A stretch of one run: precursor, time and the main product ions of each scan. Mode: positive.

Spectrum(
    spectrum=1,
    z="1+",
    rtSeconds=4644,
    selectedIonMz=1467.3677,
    mass_to_charge=np.array([427.7585, 543.5962, 547.6116, 552.2465, 599.6631, 664.5175, 667.7765, 941.9941, 1053.8951, 1096.8767, 1212.2266, 1402.6161, 1435.6217, 1450.3560]),
    intensity=np.array([21, 25, 18, 30, 34, 19, 22, 24, 24, 29, 26, 25, 27, 100])
)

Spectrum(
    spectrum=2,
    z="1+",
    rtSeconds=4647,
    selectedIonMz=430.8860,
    mass_to_charge=np.array([208.8682, 210.8743, 311.3389, 318.8758, 320.8633, 341.0547, 342.0662, 343.0598, 413.2495]),
    intensity=np.array([14, 5, 3, 61, 100, 2, 2, 9, 2])
)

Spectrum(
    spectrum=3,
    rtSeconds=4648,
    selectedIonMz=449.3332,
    mass_to_charge=np.array([141.0938, 142.1457, 143.1282, 290.2331, 291.1812, 308.2285, 361.1812, 389.2376, 391.2637, 414.3923, 431.4114, 432.3575, 433.0947, 440.7374]),
    intensity=np.array([15, 13, 10, 21, 38, 7, 10, 28, 14, 7, 100, 18, 12, 11])
)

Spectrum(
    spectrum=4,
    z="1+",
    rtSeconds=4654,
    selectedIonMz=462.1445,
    mass_to_charge=np.array([141.1720, 204.1548, 290.0584, 303.2458, 304.0546, 307.1523, 373.4394, 376.9409, 400.3996, 402.3622, 427.3307, 443.4306, 444.3920, 445.1400]),
    intensity=np.array([3, 3, 3, 3, 4, 3, 7, 4, 7, 8, 5, 12, 27, 100])
)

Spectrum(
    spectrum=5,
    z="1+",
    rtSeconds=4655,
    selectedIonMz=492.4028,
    mass_to_charge=np.array([270.2546, 432.1860, 433.3760, 445.4207, 446.2578, 447.3492, 448.2906, 456.3648, 474.4003, 475.4860, 483.8771]),
    intensity=np.array([2, 8, 3, 2, 4, 100, 4, 3, 15, 7, 3])
)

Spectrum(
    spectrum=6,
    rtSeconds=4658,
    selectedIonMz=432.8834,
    mass_to_charge=np.array([208.8837, 210.9152, 318.8401, 320.8769, 322.8654, 345.1304, 414.2847, 415.2842, 416.2435]),
    intensity=np.array([6, 9, 13, 100, 76, 2, 3, 7, 3])
)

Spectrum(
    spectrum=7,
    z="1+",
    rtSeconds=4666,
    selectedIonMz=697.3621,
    mass_to_charge=np.array([209.1786, 311.2693, 312.1944, 323.3200, 340.0143, 469.1749, 573.5212, 577.5603, 599.5197, 637.3508, 661.4338, 678.6891, 679.8324, 680.5150]),
    intensity=np.array([6, 52, 10, 94, 32, 7, 6, 24, 100, 15, 7, 26, 66, 71])
)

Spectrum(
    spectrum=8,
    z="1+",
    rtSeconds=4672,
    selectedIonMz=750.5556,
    mass_to_charge=np.array([361.2711, 364.2567, 365.2762, 366.3141, 385.2567, 386.3530, 387.3800, 390.3332, 609.5344, 652.6619, 707.5116, 731.7397, 732.6990, 733.6923]),
    intensity=np.array([30, 35, 24, 13, 8, 11, 20, 87, 100, 12, 23, 17, 54, 9])
)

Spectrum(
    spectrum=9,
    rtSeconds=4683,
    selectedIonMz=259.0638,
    mass_to_charge=np.array([114.9133, 116.9673, 156.9596, 175.1110, 175.1489, 203.1767, 217.0172, 219.2486, 230.2471, 240.2301, 240.2674, 241.1558, 241.1961, 259.0643]),
    intensity=np.array([7, 3, 3, 4, 3, 2, 12, 2, 4, 3, 4, 3, 2, 100])
)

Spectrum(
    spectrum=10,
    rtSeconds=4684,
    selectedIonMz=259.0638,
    mass_to_charge=np.array([131.0464, 157.2005, 173.1105, 175.1202, 185.1016, 199.0497, 200.0680, 201.2525, 213.1523, 217.0764, 225.1240, 230.2626, 231.1725, 241.1524]),
    intensity=np.array([17, 16, 13, 23, 27, 41, 8, 10, 54, 34, 12, 12, 18, 100])
)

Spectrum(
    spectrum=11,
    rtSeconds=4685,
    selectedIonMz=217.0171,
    mass_to_charge=np.array([117.1230, 128.9128, 147.1407, 155.0707, 157.1911, 158.0122, 159.1631, 172.2035, 173.1463, 175.1220, 184.9377, 199.1390, 200.1485]),
    intensity=np.array([7, 6, 13, 36, 96, 23, 5, 3, 62, 18, 8, 100, 8])
)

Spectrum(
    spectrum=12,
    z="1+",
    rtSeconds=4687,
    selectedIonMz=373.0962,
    mass_to_charge=np.array([187.0956, 228.9001, 256.9519, 268.9950, 273.9753, 283.0474, 284.2664, 285.0085, 286.0089, 287.0060, 297.9752, 301.0565, 315.0017, 357.0663]),
    intensity=np.array([11, 19, 5, 14, 60, 9, 5, 29, 18, 100, 13, 4, 58, 87])
)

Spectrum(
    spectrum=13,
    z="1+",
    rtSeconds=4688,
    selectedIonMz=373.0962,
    mass_to_charge=np.array([177.2192, 227.1586, 262.9758, 283.3257, 290.9750, 293.0071, 303.1559, 313.1717, 314.9639, 316.0674, 354.1288, 355.3835, 357.0354, 365.2546]),
    intensity=np.array([6, 3, 4, 16, 13, 4, 3, 14, 52, 3, 3, 9, 100, 7])
)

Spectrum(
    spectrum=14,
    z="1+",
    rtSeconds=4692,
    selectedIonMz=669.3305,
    mass_to_charge=np.array([277.2102, 283.2418, 295.2812, 311.3610, 312.2619, 339.8809, 381.0316, 537.3557, 567.6824, 571.4827, 609.5735, 610.8909, 651.3809, 652.2684]),
    intensity=np.array([9, 15, 88, 25, 12, 21, 9, 8, 7, 14, 15, 29, 40, 100])
)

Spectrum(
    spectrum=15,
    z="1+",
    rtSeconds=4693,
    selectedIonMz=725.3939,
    mass_to_charge=np.array([333.3080, 351.3109, 362.4003, 364.2772, 365.2607, 605.6411, 626.6800, 627.5514, 666.4597, 681.5481, 682.5492, 706.6680, 707.5449, 708.4706]),
    intensity=np.array([11, 48, 13, 36, 21, 13, 9, 100, 9, 25, 18, 19, 23, 28])
)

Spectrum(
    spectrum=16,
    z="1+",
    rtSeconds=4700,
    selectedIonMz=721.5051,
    mass_to_charge=np.array([184.0267, 505.3039, 540.1647, 580.6565, 595.2432, 606.6249, 623.5385, 636.3694, 656.9525, 661.5476, 677.3419, 702.5753, 703.5278, 704.5485]),
    intensity=np.array([23, 20, 21, 100, 22, 76, 23, 27, 24, 74, 24, 38, 71, 50])
)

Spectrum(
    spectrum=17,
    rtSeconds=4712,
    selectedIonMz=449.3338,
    mass_to_charge=np.array([85.1104, 141.0491, 142.0889, 289.0737, 290.1770, 291.1759, 308.1552, 309.3374, 389.0886, 391.3488, 413.4597, 431.3522, 432.1390, 433.0375]),
    intensity=np.array([7, 23, 11, 11, 41, 39, 8, 13, 36, 7, 12, 100, 24, 21])
)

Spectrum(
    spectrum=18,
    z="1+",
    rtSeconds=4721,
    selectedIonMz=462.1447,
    mass_to_charge=np.array([178.0042, 251.2664, 290.2917, 304.1265, 373.3933, 402.3307, 404.2572, 418.1962, 426.3645, 443.4974, 444.4002, 445.1055, 454.6927]),
    intensity=np.array([4, 3, 2, 3, 3, 2, 2, 2, 4, 9, 17, 100, 3])
)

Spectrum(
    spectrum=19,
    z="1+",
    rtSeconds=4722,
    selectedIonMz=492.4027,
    mass_to_charge=np.array([270.2895, 432.2513, 433.0960, 434.3348, 447.3285, 448.1088, 457.1991, 474.3145, 475.2841, 492.4099]),
    intensity=np.array([3, 6, 3, 3, 100, 3, 4, 27, 11, 20])
)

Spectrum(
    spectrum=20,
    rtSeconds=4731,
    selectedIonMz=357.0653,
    mass_to_charge=np.array([266.9977, 267.9979, 268.9951, 270.9744, 285.0087, 286.0089, 287.0057, 341.0346, 357.0661]),
    intensity=np.array([6, 6, 17, 4, 30, 32, 100, 4, 86])
)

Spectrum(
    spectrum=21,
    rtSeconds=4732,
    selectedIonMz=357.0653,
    mass_to_charge=np.array([266.9888, 268.0262, 268.9648, 287.0191, 297.2707, 341.1331]),
    intensity=np.array([22, 22, 100, 5, 2, 9])
)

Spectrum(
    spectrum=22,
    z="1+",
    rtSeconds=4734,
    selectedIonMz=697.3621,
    mass_to_charge=np.array([305.2550, 311.3208, 312.2957, 323.2627, 339.9514, 573.4054, 577.5336, 599.5239, 637.0991, 638.8203, 661.3334, 678.8256, 679.7782, 680.3995]),
    intensity=np.array([5, 22, 5, 55, 14, 5, 11, 100, 8, 5, 6, 17, 41, 44])
)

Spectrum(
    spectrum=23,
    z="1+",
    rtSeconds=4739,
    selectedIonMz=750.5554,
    mass_to_charge=np.array([361.3205, 364.3134, 365.2431, 366.3159, 386.3154, 387.3198, 390.2332, 609.5619, 652.6215, 690.2460, 706.2323, 707.5216, 732.4772, 733.3872]),
    intensity=np.array([35, 48, 35, 26, 14, 22, 100, 88, 18, 12, 13, 44, 62, 15])
)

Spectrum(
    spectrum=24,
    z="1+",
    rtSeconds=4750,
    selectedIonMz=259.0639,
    mass_to_charge=np.array([147.0989, 157.0883, 159.0015, 163.0670, 171.0128, 175.1040, 199.1611, 203.1119, 213.0982, 215.2116, 217.0805, 231.1471, 241.0300, 241.9661]),
    intensity=np.array([14, 17, 14, 12, 13, 25, 41, 16, 54, 12, 25, 38, 100, 44])
)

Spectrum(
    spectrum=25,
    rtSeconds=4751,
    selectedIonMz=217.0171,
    mass_to_charge=np.array([109.0669, 111.1071, 115.8912, 121.0865, 142.0185, 155.0444, 157.0735, 161.1138, 173.1333, 188.0989, 189.0989, 199.1255]),
    intensity=np.array([8, 6, 5, 7, 4, 46, 94, 6, 80, 10, 7, 100])
)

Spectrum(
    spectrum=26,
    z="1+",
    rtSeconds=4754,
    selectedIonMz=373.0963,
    mass_to_charge=np.array([187.1365, 190.0267, 227.0914, 283.2263, 289.1725, 291.0177, 303.6901, 313.2415, 315.1206, 316.3710, 325.1343, 346.1930, 355.1517, 357.1017]),
    intensity=np.array([18, 7, 10, 12, 8, 15, 7, 11, 70, 6, 5, 11, 33, 100])
)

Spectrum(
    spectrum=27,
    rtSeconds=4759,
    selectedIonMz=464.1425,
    mass_to_charge=np.array([171.1298, 362.3174, 377.6750, 379.1039, 390.1860, 404.3717, 405.0596, 406.2928, 419.4024, 422.4561, 427.4053, 445.3926, 446.5438, 447.1648]),
    intensity=np.array([13, 9, 7, 11, 7, 14, 8, 8, 8, 8, 9, 48, 62, 100])
)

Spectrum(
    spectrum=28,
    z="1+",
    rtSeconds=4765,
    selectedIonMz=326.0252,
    mass_to_charge=np.array([153.0695, 222.9925, 223.9771, 224.9780, 233.0353, 251.0455, 266.0047, 266.9887]),
    intensity=np.array([5, 3, 7, 69, 6, 2, 40, 100])
)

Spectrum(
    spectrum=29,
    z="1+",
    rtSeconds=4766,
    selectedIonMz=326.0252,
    mass_to_charge=np.array([123.1189, 127.0619, 249.2883, 250.2238, 265.1023, 266.0008, 267.0076, 268.2336, 279.3126, 281.3234, 282.1470, 289.2935, 308.2399, 309.2018]),
    intensity=np.array([5, 4, 4, 5, 5, 100, 46, 4, 4, 6, 4, 8, 19, 11])
)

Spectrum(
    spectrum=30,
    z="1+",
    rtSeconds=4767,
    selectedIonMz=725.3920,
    mass_to_charge=np.array([339.9528, 351.2951, 364.2540, 365.1859, 605.5434, 627.5496, 665.3044, 666.5897, 680.8656, 681.5914, 682.5328, 706.3918, 707.5156, 708.3607]),
    intensity=np.array([10, 53, 19, 13, 8, 100, 8, 10, 9, 24, 13, 15, 28, 32])
)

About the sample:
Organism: Mus musculus
Instrument: LTQ Orbitrap Velos
Preparation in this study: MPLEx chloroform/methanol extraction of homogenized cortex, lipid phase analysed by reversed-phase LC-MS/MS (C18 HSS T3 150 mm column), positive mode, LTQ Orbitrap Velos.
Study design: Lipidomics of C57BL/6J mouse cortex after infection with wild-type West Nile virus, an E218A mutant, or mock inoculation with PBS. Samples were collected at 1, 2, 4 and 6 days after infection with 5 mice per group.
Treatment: mock (PBS)
Material: brain cortex
Strain: C57BL/6J
Time: 6 days
Method: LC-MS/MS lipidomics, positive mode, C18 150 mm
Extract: MPLEx chloroform/methanol, lipid phase
Project: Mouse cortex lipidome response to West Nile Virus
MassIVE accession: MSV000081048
